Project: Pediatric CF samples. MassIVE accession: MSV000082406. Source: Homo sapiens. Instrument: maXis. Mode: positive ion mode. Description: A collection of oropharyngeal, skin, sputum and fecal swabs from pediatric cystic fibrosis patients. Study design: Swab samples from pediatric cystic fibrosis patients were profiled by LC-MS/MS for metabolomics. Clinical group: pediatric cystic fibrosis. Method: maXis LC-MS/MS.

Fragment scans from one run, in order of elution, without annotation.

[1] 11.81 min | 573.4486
++++ over 50% at m/z 227.1999.
+++ 15 to 50% at m/z 573.4502; 233.1136.
++ 4 to 15% at m/z 571.4448; 570.4354; 365.1364; 337.1071; 311.2883; 291.1880; 284.2659; 283.2595; 274.1559; 261.1459; 261.1008; 259.1314; 228.2055; 217.2001; 193.1198; 181.0829; 168.1081; 116.1078.
+ up to 4% at m/z 183.0951; 175.1462; 161.1351; 160.1319; 133.0657; 103.0741; 79.0546.

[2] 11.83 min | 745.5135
++++ over 50% at m/z 745.5082; 737.5013; 679.4561; 621.4151; 505.3359; 447.2908; 389.2527; 337.1045; 267.1765; 186.1257; 175.1326; 117.0901.
+++ 15 to 50% at m/z 743.5859; 680.4637; 583.8918; 563.3726; 496.8326; 496.3271; 467.8083; 438.2859; 409.2632; 371.2367; 331.2092; 309.2790; 291.2148; 273.1862; 233.1730; 215.1424.

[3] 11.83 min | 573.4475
++++ over 50% at m/z 227.1993.
+++ 15 to 50% at m/z 573.4487.
++ 4 to 15% at m/z 571.4607; 365.1346; 337.1073; 311.2989; 291.1907; 263.1672; 262.1418; 261.1469; 233.1135; 109.0679; 85.0284.
+ up to 4% at m/z 463.3683; 366.1363; 325.1995; 315.1937; 309.2742; 292.1944; 284.2752; 283.2707; 266.1658; 261.1130; 243.1751; 195.1195; 129.0719; 109.1051; 93.0720.

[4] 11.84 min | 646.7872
++++ over 50% at m/z 621.4195; 563.3763; 505.3334; 447.2908; 389.2516; 337.1041; 233.1743; 186.1242; 175.1314; 117.0907.
+++ 15 to 50% at m/z 622.4204; 561.3608; 506.3333; 503.3179; 496.3263; 467.3078; 448.2961; 438.7874; 409.7615; 409.2651; 313.1973; 291.2151; 273.1874; 244.1654; 215.1433; 157.1210; 157.1021; 115.0747.

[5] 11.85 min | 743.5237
++++ over 50% at m/z 679.4617; 621.4103; 447.2904; 438.2869; 389.2487; 244.1674; 233.1731; 175.1328; 157.1212; 117.0908.
+++ 15 to 50% at m/z 738.5045; 737.5021; 680.4615; 563.3760; 554.3775; 505.3286; 496.3279; 467.8081; 465.3379; 409.2661; 380.2426; 302.2048; 291.2170; 273.1850; 206.1392; 186.1219; 177.1215; 99.0799.

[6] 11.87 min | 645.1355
++++ over 50% at m/z 621.4178; 563.3746; 505.3337; 447.2926; 389.2501; 233.1738; 175.1319; 117.0906.
+++ 15 to 50% at m/z 643.4926; 622.4207; 564.3766; 506.3396; 503.3169; 467.3100; 448.2940; 438.7920; 438.2881; 409.2645; 331.2057; 313.1956; 302.2083; 291.2135; 273.1862; 244.1637; 215.1473; 186.1225; 157.1201; 137.1046.

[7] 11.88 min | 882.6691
++++ over 50% at m/z 882.6704.
+++ 15 to 50% at m/z 880.6978; 879.6612; 311.2982.
++ 4 to 15% at m/z 880.9338; 880.5967; 879.7244; 849.5118; 811.6155; 792.8584; 673.5271; 601.5856; 567.4661; 481.3814; 469.3476; 353.2983; 337.0924; 312.2582; 283.0151; 273.2190; 218.9184; 196.1422; 165.1257; 133.0850; 125.0989; 113.0456; 109.0629; 79.0534.

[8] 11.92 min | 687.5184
++++ over 50% at m/z 687.5101; 403.2426.
+++ 15 to 50% at m/z 685.5295; 684.5547; 404.2448; 401.2275; 379.2638.
++ 4 to 15% at m/z 685.4308; 684.4815; 683.5893; 683.5516; 506.3290; 506.2985; 496.2943; 399.2171; 381.3774; 377.2450; 347.2135; 325.2595; 283.2633; 283.1140; 231.2094; 227.1383; 196.1016; 161.1309; 133.0999; 109.1020; 96.0897.

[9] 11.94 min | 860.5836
++++ over 50% at m/z 792.5906.
+++ 15 to 50% at m/z 793.5985.
++ 4 to 15% at m/z 857.6567; 841.5754; 802.8669; 794.6063; 737.5099; 680.4557; 641.9296; 611.3860; 447.2882; 409.7606; 379.7478; 367.2605; 309.2718; 273.1855; 259.0858; 255.1585; 233.1744; 209.1509; 189.1644; 175.1323; 173.1342; 165.1291; 135.0784; 133.0981; 117.0896; 99.0785.

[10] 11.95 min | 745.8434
++++ over 50% at m/z 737.5027; 679.4611; 563.3768; 496.3252; 467.3100; 447.2923; 438.2887; 409.2635; 389.2511; 233.1756; 157.1228; 117.0902.
+++ 15 to 50% at m/z 743.5677; 738.4984; 680.4597; 621.4166; 525.3455; 505.3339; 496.8219; 467.8054; 409.7755; 380.2450; 351.2193; 309.2777; 215.1607; 186.1254; 175.1352; 99.0798.

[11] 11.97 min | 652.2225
++++ over 50% at m/z 337.1035.
+++ 15 to 50% at m/z 338.1083.
++ 4 to 15% at m/z 649.7799; 649.4393; 649.1057; 648.7736; 648.4413.
+ up to 4% at m/z 650.5870; 650.1140; 545.8745; 415.9321; 397.2961; 371.2536; 369.2346; 367.2207; 343.2149; 341.1952; 339.1075; 321.2377; 283.2533; 283.2003; 264.2766; 261.2172; 228.1054; 203.1386; 137.1326; 123.0796; 113.0946.

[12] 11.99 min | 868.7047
++++ over 50% at m/z 868.6989; 866.6736; 255.2288.
+++ 15 to 50% at m/z 866.6061; 865.6838; 256.2312; 143.1049.
++ 4 to 15% at m/z 867.1105; 864.6527; 425.3329; 387.3057; 385.2355; 365.1330; 301.7000; 290.1351; 289.2316; 277.2224; 255.1807; 209.1573; 207.1377; 193.1206; 185.1315; 147.1020; 142.9423; 133.0850; 113.1343; 111.0783; 108.0834.

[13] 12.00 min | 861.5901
++++ over 50% at m/z 792.5914.
+++ 15 to 50% at m/z 794.5990; 793.5876.
++ 4 to 15% at m/z 859.7120; 858.5922; 857.6940; 853.6058; 803.2057; 680.6126; 554.8594; 540.3386; 509.4092; 455.3312; 426.3733; 425.3691; 380.7464; 369.2589; 346.2845; 342.2273; 325.2730; 278.2500; 277.2161; 243.1749; 233.0223; 206.1487; 151.0969; 145.1085; 115.0761.

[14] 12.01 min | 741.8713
++++ over 50% at m/z 737.5029; 447.2918; 186.1221; 175.1328; 117.0910.
+++ 15 to 50% at m/z 739.6053; 679.4589; 622.4213; 621.4211; 563.3769; 554.3660; 505.3309; 496.3264; 467.3062; 438.2880; 409.2629; 389.2472; 313.2073; 302.2032; 291.2139; 273.1852; 255.1531; 244.1656; 233.1732; 215.1447; 195.1444; 157.1212; 115.0760.

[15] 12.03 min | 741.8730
++++ over 50% at m/z 737.5007; 621.4168; 505.3380; 447.2926; 233.1735; 175.1320; 117.0919.
+++ 15 to 50% at m/z 739.5898; 739.5458; 738.5025; 679.4534; 622.4159; 563.3738; 525.3500; 496.3271; 467.3100; 389.2529; 380.2476; 302.2054; 291.2175; 273.1860; 247.8287; 234.1779; 215.1588; 215.1482; 186.1235; 157.1232; 115.0744.

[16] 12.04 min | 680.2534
++++ over 50% at m/z 365.1340.
+++ 15 to 50% at m/z 366.1387; 337.1017.
++ 4 to 15% at m/z 395.2603; 367.1371; 338.1084; 284.2569; 283.2613.
+ up to 4% at m/z 677.5074; 676.5075; 664.6293; 646.6119; 485.3925; 369.2294; 364.1192; 339.1075; 298.2822; 280.2632; 262.2502; 243.0973; 231.0905; 221.1635; 215.1385; 205.1566; 167.1115; 163.1110; 125.0988; 113.0620.

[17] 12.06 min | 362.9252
++++ over 50% at m/z 163.0758; 105.0326.
++ 4 to 15% at m/z 344.6656; 307.1527; 243.1035; 234.1175; 230.1734; 226.9517; 165.0917; 164.0762; 158.9677; 105.0707; 90.9803; 90.9489; 77.0350.

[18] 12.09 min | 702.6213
++++ over 50% at m/z 311.2947; 309.2765.
+++ 15 to 50% at m/z 699.5421; 365.1331; 310.2804; 239.1453.
++ 4 to 15% at m/z 700.5519; 700.5150; 644.4819; 471.3792; 415.2822; 402.2501; 399.2704; 387.2515; 367.1467; 361.2342; 356.0667; 275.0933; 247.0903; 229.1919; 226.9509; 215.1776; 146.0981; 133.1053; 133.0855; 127.0763; 110.0736; 97.0778.

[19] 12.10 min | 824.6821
++++ over 50% at m/z 255.2298.
+++ 15 to 50% at m/z 824.6796; 256.2351.
++ 4 to 15% at m/z 822.5745; 299.2570; 283.2650; 271.8337; 183.2131; 123.1168; 93.0711.
+ up to 4% at m/z 822.9116; 822.7072; 780.5847; 566.4197; 491.3915; 433.3165; 315.2910; 279.1894; 267.2329; 255.3056; 253.1841; 227.1248; 211.1320; 211.0962; 203.1422; 163.1146; 147.1121; 125.0976.

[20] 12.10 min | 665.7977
++++ over 50% at m/z 663.5490.
++ 4 to 15% at m/z 621.4139; 445.2757; 389.2490; 387.2299; 365.1348; 233.1746; 215.1400; 175.1302; 117.0912.
+ up to 4% at m/z 663.8243; 662.5041; 622.4399; 563.3776; 545.3853; 525.8599; 505.3325; 447.2855; 409.2697; 397.2653; 362.2331; 350.2220; 349.2500; 325.1973; 312.2950; 291.2130; 291.1617; 217.1616.

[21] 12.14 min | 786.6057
++++ over 50% at m/z 786.6122.
+++ 15 to 50% at m/z 784.6135; 783.6367; 783.5996; 782.6526; 782.5813; 529.3463; 503.3525; 387.2924; 184.0684; 109.0987; 89.0559.
++ 4 to 15% at m/z 784.5491; 783.8825; 763.0045; 745.1874; 726.5625; 720.6256; 600.5547; 583.4484; 564.3898; 505.3429; 445.2397; 441.3402; 347.1488; 329.2505; 245.1921; 174.1229.

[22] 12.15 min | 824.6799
++++ over 50% at m/z 255.2325.
+++ 15 to 50% at m/z 824.6702; 822.5604; 256.2320.
++ 4 to 15% at m/z 822.9055; 822.6233; 821.6377; 820.6167; 779.5753; 537.2728; 499.3098; 468.3127; 344.2916; 331.2346; 309.2819; 297.2723; 284.2679; 283.2686; 271.2616; 241.2166; 226.9652; 226.9448; 157.1207; 148.0483; 137.0970; 135.1190; 133.0885; 117.0906.

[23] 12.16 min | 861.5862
++++ over 50% at m/z 793.6078; 792.5931.
++ 4 to 15% at m/z 859.7036; 859.6297; 815.5817; 795.5377; 794.6191; 581.4739; 563.3790; 555.4037; 554.8632; 544.4439; 471.3364; 467.3072; 447.3158; 401.2318; 380.3501; 372.2338; 337.1096; 313.2144; 262.2193; 259.2028; 243.9441; 233.0611; 189.1654; 175.1349; 175.1074; 173.1076.

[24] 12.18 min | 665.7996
++++ over 50% at m/z 663.5532.
+++ 15 to 50% at m/z 505.3315.
++ 4 to 15% at m/z 621.4148; 563.3827; 511.4214; 503.3172; 447.2936; 438.2900; 389.2483; 387.2399; 380.2399; 365.1342; 233.1735; 215.1448; 186.1250; 175.1308; 157.1240; 117.0919; 108.0829.
+ up to 4% at m/z 622.4183; 574.3776; 564.3834; 506.3291; 496.3194; 487.3210; 448.2928; 409.2570; 385.2431.

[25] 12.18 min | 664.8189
++++ over 50% at m/z 621.4172; 563.3700; 511.4079; 505.3311; 447.2908; 389.2557; 365.1392; 233.1744; 175.1324; 157.1208.
+++ 15 to 50% at m/z 662.5074; 661.5435; 622.4280; 561.3632; 506.3416; 503.3163; 448.2938; 409.7697; 409.2639; 387.2307; 349.2598; 325.1970; 291.2129; 262.1946; 209.1142; 117.0897; 115.0738; 99.0801.

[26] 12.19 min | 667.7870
++++ over 50% at m/z 667.7865; 665.5623; 664.5585; 447.2931.
+++ 15 to 50% at m/z 663.5467; 563.3746; 505.3421; 496.3247; 409.2654; 389.2506; 365.1335; 325.2018; 291.2153; 248.1622; 233.1769; 215.1472; 175.1333; 117.0898; 115.0736.
++ 4 to 15% at m/z 621.4159; 583.3898; 506.3320; 503.3334; 448.2935; 438.7842; 380.2542; 331.2058; 273.1988.

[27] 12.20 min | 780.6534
++++ over 50% at m/z 255.2304.
+++ 15 to 50% at m/z 283.2628; 256.2354.
++ 4 to 15% at m/z 780.6627; 777.6030; 297.2790; 271.2622.
+ up to 4% at m/z 778.5423; 776.6031; 597.4877; 578.5078; 528.8215; 496.3279; 491.4073; 465.3606; 322.1422; 262.2534; 256.2965; 225.0747; 211.1359; 159.0813; 157.1255; 153.0932; 151.1104; 141.1636; 137.1046; 133.0856; 120.0861.

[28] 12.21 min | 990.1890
++++ over 50% at m/z 990.1906; 988.2099; 987.7102; 987.2062.
+++ 15 to 50% at m/z 911.6246; 853.5723; 735.4734; 679.4491; 273.1898; 264.1844; 244.1647; 233.1688; 206.1396; 157.1237; 117.0937.
++ 4 to 15% at m/z 986.6854; 795.5525; 738.4977; 737.4969; 563.3768; 331.2181; 292.2282; 215.1447; 186.1253; 176.1404; 175.1351; 116.0762; 102.0989.

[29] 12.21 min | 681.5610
++++ over 50% at m/z 365.1342.
+++ 15 to 50% at m/z 681.5647; 366.1360; 338.1079; 337.1042.
++ 4 to 15% at m/z 679.5842; 679.5385; 397.2746; 262.2505.
+ up to 4% at m/z 664.6229; 603.6242; 563.3770; 425.2591; 398.2948; 367.1392; 365.1939; 344.2290; 339.1131; 283.2578; 280.2624; 243.0955; 227.1752; 205.1263; 189.1663; 173.1542; 170.1320; 147.1165; 125.0975.

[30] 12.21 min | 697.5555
++++ over 50% at m/z 695.5534; 387.2465; 283.2592; 256.2349.
+++ 15 to 50% at m/z 505.3090; 441.3287; 415.2888; 413.2662; 411.2525; 401.2249; 389.2370; 386.1934; 385.2310; 381.1106; 358.2185; 347.2675; 338.1029; 309.2640; 298.2697; 295.2432; 262.2487; 191.1363; 178.0883; 163.1121; 162.9952; 154.0937; 153.0855; 137.0953.

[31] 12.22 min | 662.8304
++++ over 50% at m/z 447.2914; 310.2781; 309.2772; 233.1739; 175.1314; 117.0913.
+++ 15 to 50% at m/z 621.4164; 564.3683; 563.3784; 525.3475; 506.3392; 505.3406; 503.3203; 448.2969; 445.2738; 438.2856; 409.2719; 389.2520; 380.2395; 331.2068; 312.2937; 311.2918; 291.2169; 273.1870; 206.1394; 186.1208; 157.1217; 115.0760.

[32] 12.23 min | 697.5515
++++ over 50% at m/z 697.5552; 695.5781.
+++ 15 to 50% at m/z 695.5157; 631.4680.
++ 4 to 15% at m/z 695.6968; 694.5695; 693.5897; 679.4565; 668.1344; 638.1064; 632.4807; 487.3516; 447.2822; 425.1136; 387.2442; 380.2336; 330.2072; 310.2765; 309.2771; 265.2489; 259.1605; 255.2337; 240.2270; 226.9628; 225.1082; 216.1067; 161.1326; 127.1586.

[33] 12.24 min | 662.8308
++++ over 50% at m/z 621.4180; 505.3308; 310.2816; 309.2782; 233.1723; 186.1253; 175.1329; 117.0922.
+++ 15 to 50% at m/z 660.6193; 660.5123; 622.4259; 619.3959; 564.3808; 563.3680; 503.3091; 496.8279; 496.3291; 467.3067; 448.2956; 447.2890; 425.3099; 389.2531; 349.2589; 312.2917; 311.2881; 291.2135; 157.1219; 115.0771.

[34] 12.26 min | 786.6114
++++ over 50% at m/z 786.6125.
+++ 15 to 50% at m/z 784.6097; 783.5858.
++ 4 to 15% at m/z 784.5645; 784.1916; 783.8685; 648.5640; 571.4480; 536.3809; 505.3387; 485.3435; 445.2278; 443.8037; 331.2133; 310.2922; 309.2809; 283.2578; 257.2323; 255.2315; 227.1748; 219.1726; 195.0970; 193.1421; 186.1224; 184.0688; 153.0926; 147.0111; 117.0874.

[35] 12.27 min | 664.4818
++++ over 50% at m/z 621.4150; 563.3734; 505.3305; 447.2931; 233.1740; 175.1334; 157.1249; 117.0904.
+++ 15 to 50% at m/z 622.4171; 564.3821; 561.3663; 525.3485; 496.3282; 487.3385; 467.2990; 438.7891; 438.2850; 409.2689; 389.2518; 380.2458; 313.2049; 312.2970; 291.2171; 244.1618; 215.1441; 195.1437; 186.1215; 115.0728.

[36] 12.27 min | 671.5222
++++ over 50% at m/z 671.5154; 668.1228; 387.2484.
+++ 15 to 50% at m/z 668.4540; 667.7864; 388.2548; 281.1364.
++ 4 to 15% at m/z 669.5115; 668.8029; 667.4416; 631.4597; 602.5084; 555.4349; 389.2379; 385.2865; 367.3586; 366.1454; 345.2300; 329.2451; 328.2365; 325.1963; 278.2404; 236.1311; 235.1310; 207.1359; 179.1096; 149.0553; 109.1000.

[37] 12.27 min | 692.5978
++++ over 50% at m/z 255.2276.
+++ 15 to 50% at m/z 692.6042; 283.2629; 256.2342.
++ 4 to 15% at m/z 689.5219; 679.5167; 631.4471; 505.3309; 496.8188; 407.2964; 404.2470; 387.3082; 377.2245; 321.2038; 311.2968; 298.2888; 297.2773; 293.2114; 284.2668; 241.1935; 221.1907; 217.0785; 207.1425; 158.9616; 145.0986; 134.1082; 105.0669; 100.1190.

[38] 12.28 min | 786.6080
++++ over 50% at m/z 786.6071.
+++ 15 to 50% at m/z 784.5981; 783.6298; 783.5892; 445.2277; 184.0702; 149.1360.
++ 4 to 15% at m/z 782.6611; 744.8305; 715.5997; 531.8541; 519.4227; 485.3342; 447.2840; 446.2226; 358.2720; 349.2615; 283.2591; 277.1469; 240.1977; 237.0779; 223.2375; 203.1539; 188.0273; 182.1356; 178.1214; 137.0938; 111.0826.

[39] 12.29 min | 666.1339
++++ over 50% at m/z 664.5555; 663.5526.
+++ 15 to 50% at m/z 621.4163; 563.3768; 505.3326; 447.2897; 409.2645; 389.2514; 273.1856; 233.1727; 186.1218; 175.1315; 117.0895.
++ 4 to 15% at m/z 622.4186; 525.3453; 506.3331; 496.3292; 467.8052; 448.2935; 445.2722; 438.2855; 390.2534; 380.2450; 291.2154; 244.1624; 215.1445; 157.1234; 115.0747.

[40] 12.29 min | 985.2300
++++ over 50% at m/z 985.2245; 244.1649; 233.1740; 175.1326.
+++ 15 to 50% at m/z 983.7150; 853.5835; 795.5406; 790.5789; 679.4600; 674.4850; 621.4265; 532.3826; 505.3283; 503.3874; 444.8291; 389.2535; 349.2549; 302.2021; 299.7256; 291.2160; 273.1860; 270.7067; 262.1966; 215.1631; 215.1410; 159.1355; 157.1218; 117.0883.

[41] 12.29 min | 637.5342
++++ over 50% at m/z 637.5331.
+++ 15 to 50% at m/z 283.2611.
++ 4 to 15% at m/z 635.5308; 337.1042; 325.2003; 285.2637; 284.2619; 226.9492.
+ up to 4% at m/z 635.7421; 617.4962; 573.4737; 569.3391; 565.0461; 389.1646; 379.2762; 365.1349; 338.1130; 315.0964; 300.2171; 263.1681; 240.1096; 235.0826; 227.1972; 217.1053; 175.1154; 163.1111; 133.1040; 95.0843.

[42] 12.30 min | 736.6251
++++ over 50% at m/z 255.2300.
+++ 15 to 50% at m/z 256.2356.
++ 4 to 15% at m/z 736.6272; 734.6148; 734.5582; 733.5769; 679.4558; 602.4963; 505.3352; 453.3008; 411.3663; 389.2567; 365.1324; 338.1198; 299.2651; 297.2805; 283.2647; 273.1852; 257.2377; 233.1746; 184.0661; 175.1322; 149.0953; 139.0808.
+ up to 4% at m/z 216.9250; 201.1632; 162.0954; 117.0888.

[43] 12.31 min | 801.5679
++++ over 50% at m/z 233.1733; 175.1310; 117.0928.
+++ 15 to 50% at m/z 801.5771; 795.5391; 737.5027; 679.4581; 622.4229; 621.4102; 583.3918; 563.3728; 507.3620; 505.3366; 496.3208; 467.3015; 447.2965; 409.2621; 309.2749; 273.1994; 273.1833; 267.1743; 244.1636; 226.9498; 215.1686; 215.1426; 186.1211; 177.1180; 115.0769.

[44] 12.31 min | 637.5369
++++ over 50% at m/z 637.5324.
+++ 15 to 50% at m/z 635.5276.
++ 4 to 15% at m/z 380.2483; 365.1332; 337.0999; 325.1941; 285.2734; 283.2627; 265.1774; 254.1537; 226.9519; 157.1028; 133.0947; 97.0636.
+ up to 4% at m/z 634.4141; 389.1680; 379.2593; 375.3505; 327.2104; 286.2241; 217.1207; 197.1288; 145.0992; 111.0811; 109.1018; 104.0081; 98.0612; 95.0865.

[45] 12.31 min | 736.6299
++++ over 50% at m/z 255.2308.
+++ 15 to 50% at m/z 256.2340.
++ 4 to 15% at m/z 736.6238; 297.2724; 283.2661; 257.2415; 233.1780; 175.1340; 133.0844; 117.0869.
+ up to 4% at m/z 679.4708; 668.5179; 667.5209; 602.4999; 563.4144; 537.4044; 525.8399; 481.3244; 453.2960; 411.2958; 291.2144; 275.1805; 255.2719; 242.1970; 199.1205; 175.1105; 155.1067; 113.1360.

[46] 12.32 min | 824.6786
++++ over 50% at m/z 255.2306.
+++ 15 to 50% at m/z 824.6790; 821.6577.
++ 4 to 15% at m/z 822.8953; 822.6476; 822.2343; 821.5839; 821.5430; 820.6794; 803.5413; 803.2054; 780.5784; 779.5788; 703.5307; 688.5586; 612.9255; 496.3194; 389.1988; 339.2802; 309.2682; 278.2434; 271.2703; 257.2432; 256.2373; 167.1347; 125.0948; 119.0935; 115.0799.

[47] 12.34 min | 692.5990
++++ over 50% at m/z 255.2319.
+++ 15 to 50% at m/z 667.7838; 283.2601; 256.2322.
++ 4 to 15% at m/z 690.5483; 689.5358; 667.4687; 624.4995; 622.5425; 555.4404; 454.9471; 384.2321; 343.2253; 309.2746; 298.2747; 297.2795; 283.3003; 274.1944; 261.1780; 255.1805; 212.1586; 187.1208; 147.1168; 133.0878; 123.0798; 107.0817; 103.0750; 85.1003.

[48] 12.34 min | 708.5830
++++ over 50% at m/z 365.1348.
+++ 15 to 50% at m/z 708.5742; 366.1368.
++ 4 to 15% at m/z 706.6089; 705.5598; 639.4880; 367.1450; 362.2381; 361.2332; 320.1841; 312.2973; 311.2893; 293.2041; 267.1588; 251.1245; 226.9494; 223.1331; 217.1633; 207.1370.
+ up to 4% at m/z 667.4654; 643.4794; 572.4990; 397.2944; 235.1457; 201.1678; 153.0870; 101.0590; 99.0776.

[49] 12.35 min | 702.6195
++++ over 50% at m/z 309.2794.
+++ 15 to 50% at m/z 700.5536; 699.5604; 365.1310; 226.9537; 187.0234.
++ 4 to 15% at m/z 700.9962; 681.6174; 631.4772; 567.4451; 423.3622; 402.2264; 400.2572; 397.3843; 387.2451; 359.0381; 321.2382; 315.2973; 311.2922; 283.2595; 258.2336; 253.1427; 215.1785; 157.1229; 133.1040; 123.1094; 97.0955; 93.0594.

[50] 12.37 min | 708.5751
++++ over 50% at m/z 365.1347.
+++ 15 to 50% at m/z 366.1366.
++ 4 to 15% at m/z 706.6318; 706.5908; 705.6052; 705.5485; 667.7856; 641.5118; 639.4876; 367.1523; 361.2318; 311.2878; 281.2180; 271.1926; 233.1118; 195.1489; 195.1045; 147.1184; 121.0989.
+ up to 4% at m/z 642.4677; 399.2125; 395.2612; 365.0806; 312.2836; 171.1224; 133.0999; 115.0794; 90.9807.

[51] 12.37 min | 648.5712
++++ over 50% at m/z 337.1031.
+++ 15 to 50% at m/z 338.1078; 255.2275.
+ up to 4% at m/z 648.5676; 646.5374; 646.4966; 645.5485; 612.9060; 525.3607; 319.1962; 309.1770; 307.1794; 284.2662; 283.2620; 274.8785; 256.2286; 250.9908; 215.1426; 213.2152; 165.0905; 157.1033; 152.1123; 151.0953; 137.1292; 131.0454; 125.0952; 121.0649; 97.0910.
